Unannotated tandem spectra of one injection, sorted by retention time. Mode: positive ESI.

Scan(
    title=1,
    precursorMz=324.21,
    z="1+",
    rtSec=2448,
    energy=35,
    peak_list=[(212.01,2.9),(268.10,100.0)]
)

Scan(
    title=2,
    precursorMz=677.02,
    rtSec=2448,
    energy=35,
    peak_list=[(330.32,19.1),(351.12,48.3),(369.46,14.0),(481.25,15.5),(565.41,100.0),(569.00,28.3),(581.06,26.9),(602.40,30.3),(608.21,81.7),(632.66,31.5),(649.67,20.1),(658.97,37.4),(659.69,31.6),(674.71,15.1),(676.68,17.8)]
)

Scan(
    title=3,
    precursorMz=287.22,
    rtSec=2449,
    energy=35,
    peak_list=[(97.10,4.3),(107.01,9.8),(108.96,4.5),(110.96,12.3),(123.02,6.0),(125.03,10.9),(135.09,4.5),(144.24,5.2),(149.07,16.2),(160.74,8.5),(163.10,18.2),(171.06,14.6),(174.93,13.6),(177.01,16.0),(185.16,23.3),(191.03,9.1),(193.25,6.3),(199.21,26.2),(200.35,4.7),(203.11,6.0),(204.95,7.6),(213.13,17.6),(217.07,14.6),(224.99,20.6),(227.03,4.9),(230.82,15.9),(232.99,7.3),(240.94,7.4),(242.25,12.8),(243.00,4.8),(245.51,21.4),(246.13,13.6),(249.03,10.0),(251.18,4.6),(259.08,22.1),(269.17,100.0)]
)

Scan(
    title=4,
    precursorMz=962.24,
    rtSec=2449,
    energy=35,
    peak_list=[(442.02,100.0),(823.61,62.2),(836.23,74.8),(889.34,47.6)]
)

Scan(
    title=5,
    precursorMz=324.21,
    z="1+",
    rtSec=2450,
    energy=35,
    peak_list=[(212.01,3.7),(268.09,100.0)]
)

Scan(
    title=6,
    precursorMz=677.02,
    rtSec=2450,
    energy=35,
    peak_list=[(425.03,13.6),(551.02,59.3),(628.59,100.0),(633.91,15.3),(658.61,47.3),(659.50,32.5),(660.15,90.0)]
)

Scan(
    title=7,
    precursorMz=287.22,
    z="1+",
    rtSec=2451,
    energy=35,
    peak_list=[(104.89,4.6),(109.05,5.8),(119.04,10.7),(123.08,4.6),(125.00,4.0),(132.79,8.8),(134.93,4.0),(137.15,7.0),(147.05,14.7),(148.86,10.3),(158.97,14.5),(161.07,9.0),(161.77,4.7),(162.98,22.5),(164.58,4.6),(169.24,6.3),(174.98,6.8),(177.04,12.8),(185.03,6.0),(191.09,10.2),(199.03,24.8),(209.18,6.4),(210.06,7.3),(213.17,8.6),(217.14,4.5),(222.95,5.8),(224.92,21.7),(227.10,8.9),(231.14,13.3),(241.03,10.4),(245.30,18.0),(246.05,23.2),(251.16,4.2),(259.26,19.1),(267.29,5.8),(269.13,100.0)]
)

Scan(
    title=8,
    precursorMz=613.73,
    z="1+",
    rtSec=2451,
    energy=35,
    peak_list=[(248.70,5.3),(281.05,5.6),(305.75,19.0),(307.44,100.0),(310.33,14.5),(323.17,8.5),(333.29,10.5),(357.25,13.0),(379.28,21.1),(392.90,78.4),(415.38,17.3),(417.45,20.3),(427.13,10.5),(436.97,7.5),(455.35,68.1),(467.76,15.1),(473.11,29.2),(509.39,24.3),(513.71,20.9),(529.17,33.0),(539.85,6.0),(556.32,37.4),(566.90,8.7),(567.71,43.0),(568.47,14.2),(569.15,38.9),(577.95,51.3),(595.34,27.1),(596.04,11.2),(597.08,8.3),(604.74,64.9),(613.55,41.9)]
)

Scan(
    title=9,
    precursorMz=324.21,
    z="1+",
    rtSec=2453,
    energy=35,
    peak_list=[(212.07,3.0),(268.11,100.0)]
)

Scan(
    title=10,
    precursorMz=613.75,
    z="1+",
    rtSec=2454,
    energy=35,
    peak_list=[(220.86,6.9),(222.92,11.1),(267.25,15.2),(268.22,10.3),(281.26,8.1),(305.74,18.5),(306.50,23.9),(307.42,100.0),(309.33,25.2),(331.31,9.8),(333.35,30.3),(336.83,23.2),(353.24,6.9),(365.37,30.9),(381.35,9.8),(387.60,9.2),(427.36,8.6),(454.93,23.6),(472.79,13.2),(496.31,6.5),(508.30,15.5),(553.19,9.2),(567.26,24.0),(568.06,6.0),(578.78,29.5),(581.69,21.2),(595.25,13.8),(596.17,19.0),(597.14,39.1),(599.00,30.3),(604.11,29.7)]
)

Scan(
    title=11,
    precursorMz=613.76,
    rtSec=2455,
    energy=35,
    peak_list=[(235.05,5.9),(286.03,4.1),(305.26,22.5),(307.14,100.0),(308.29,9.4),(316.29,9.5),(349.47,14.9),(355.04,13.6),(358.13,5.0),(385.09,9.6),(389.12,15.3),(397.02,18.4),(415.03,14.0),(427.46,6.3),(457.15,9.0),(484.42,5.9),(495.23,7.5),(539.82,14.6),(571.30,19.8),(595.14,11.7),(596.52,11.3),(597.59,4.1)]
)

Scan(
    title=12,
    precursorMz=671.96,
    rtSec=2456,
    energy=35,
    peak_list=[(223.23,16.7),(333.32,15.1),(365.43,46.4),(367.20,11.4),(380.69,17.6),(397.21,100.0),(410.14,56.4),(415.41,54.9),(455.42,23.9),(472.86,11.4),(503.38,17.6),(513.22,22.6),(541.33,70.5),(555.16,37.9),(585.31,10.1),(594.72,22.7),(616.74,28.9),(625.73,42.7),(635.84,25.1),(649.08,47.9),(653.04,62.5),(653.91,80.2)]
)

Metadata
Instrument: LTQ-FT (Thermo Fisher Scientific)
Run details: a blank or control run
Study: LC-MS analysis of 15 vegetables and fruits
